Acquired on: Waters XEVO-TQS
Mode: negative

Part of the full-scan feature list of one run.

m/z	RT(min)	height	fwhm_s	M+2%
154.798	18.02	1.8e7	111	-
155.118	18.02	1.8e7	153	-
155.182	18.02	1.7e7	121	-
220.932	18.02	1.4e7	111	-
178.934	18.02	1.0e7	137	-
241.866	18.02	7.5e6	174	-
196.412	18.02	6.8e6	90	-
119.393	18.02	6.4e6	108	-
115.104	18.02	5.8e6	134	-
196.988	18.07	3.4e7	126	-
118.753	18.07	2.0e7	100	-
220.740	18.07	1.3e7	124	-
221.252	18.07	1.2e7	108	-
310.365	18.07	9.5e6	158	-
197.949	18.07	8.8e6	32	-
242.122	18.07	6.7e6	158	-
197.885	18.07	6.0e6	87	-
238.985	18.07	6.0e6	145	-
198.717	18.07	5.5e6	53	-
172.980	18.11	2.6e7	155	-
154.670	18.11	1.6e7	145	-
118.625	18.11	1.3e7	134	-
155.246	18.11	1.2e7	92	-
221.316	18.11	1.1e7	116	-
178.742	18.11	8.0e6	161	-
178.614	18.11	7.7e6	111	-
172.916	18.15	2.8e7	124	-
172.788	18.15	2.5e7	153	-
155.054	18.15	2.1e7	129	-
196.476	18.15	1.2e7	134	-
119.329	18.15	1.2e7	137	-
173.300	18.15	1.1e7	153	-
220.612	18.15	8.9e6	126	-
178.678	18.15	7.6e6	129	-
179.254	18.15	7.1e6	142	-
179.318	18.15	5.6e6	132	-
86.741	18.15	5.5e6	66	-
118.945	18.20	2.1e7	121	-
220.804	18.20	1.3e7	124	-
178.550	18.20	6.2e6	150	-
